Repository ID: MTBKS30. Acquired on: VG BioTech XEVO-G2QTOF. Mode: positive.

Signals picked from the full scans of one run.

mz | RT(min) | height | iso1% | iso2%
162.021 | 1.14 | 7.2e1 | - | -
84.045 | 1.43 | 2.5e2 | - | -
145.026 | 2.68 | 2.7e2 | - | -
146.059 | 2.79 | 1.8e2 | - | -
284.114 | 2.88 | 7.3e1 | - | -
287.057 | 3.04 | 4.3e2 | - | -
303.050 | 3.90 | 3.8e3 | 17 | -
465.104 | 3.90 | 2.1e2 | - | -
85.028 | 3.90 | 7.3e1 | - | -
85.028 | 4.18 | 7.3e1 | - | -
288.052 | 4.19 | 2.3e2 | - | -
287.055 | 4.19 | 3.8e3 | - | -
288.062 | 4.19 | 5.6e2 | - | -
449.112 | 4.19 | 1.7e2 | - | -
289.070 | 4.19 | 8.1e1 | - | -
127.040 | 4.20 | 1.4e2 | - | -
590.279 | 5.25 | 5.6e2 | - | -
591.291 | 5.25 | 1.8e2 | - | -
123.080 | 5.37 | 1.1e2 | - | -
169.084 | 5.37 | 3.0e2 | - | -
125.095 | 5.38 | 7.2e1 | - | -
583.226 | 5.38 | 1.7e2 | - | -
485.244 | 5.59 | 1.5e2 | - | -
486.256 | 5.59 | 4.6e1 | - | -
169.088 | 5.61 | 3.4e2 | - | -
1055.488 | 5.84 | 3.2e1 | - | -
469.259 | 5.87 | 5.5e2 | 26 | -
487.269 | 5.87 | 3.1e2 | - | -
434.236 | 5.87 | 9.9e1 | - | -
169.086 | 5.88 | 1.1e3 | - | -
1169.462 | 5.88 | 7.9e2 | 69 | 42
1089.505 | 5.88 | 3.1e2 | 62 | -
283.169 | 5.88 | 2.2e2 | - | -
531.208 | 5.88 | 2.1e2 | - | -
549.214 | 5.88 | 1.8e2 | 45 | -
451.247 | 5.88 | 1.5e2 | - | -
1133.443 | 5.88 | 4.1e1 | - | -
567.227 | 5.90 | 1.1e3 | - | -
470.250 | 5.90 | 1.8e2 | - | -
1053.469 | 5.90 | 1.1e2 | 60 | -
569.241 | 5.90 | 7.1e1 | - | -
1151.455 | 5.90 | 5.3e1 | 106 | -
1073.519 | 5.90 | 3.6e1 | - | -
433.235 | 5.91 | 8.3e1 | - | -
415.225 | 5.92 | 1.0e2 | - | -
147.933 | 10.95 | 1.3e2 | - | -
149.930 | 11.01 | 2.3e2 | - | -
147.930 | 11.11 | 2.0e2 | - | -
149.932 | 11.42 | 2.1e2 | - | -
124.113 | 11.96 | 6.9e1 | - | -
124.113 | 12.16 | 7.1e1 | - | -
224.174 | 12.21 | 6.7e1 | - | -
124.111 | 12.28 | 5.2e1 | - | -
100.955 | 12.85 | 2.7e1 | - | -
97.969 | 13.20 | 1.1e2 | - | -
113.964 | 13.29 | 6.4e1 | - | -
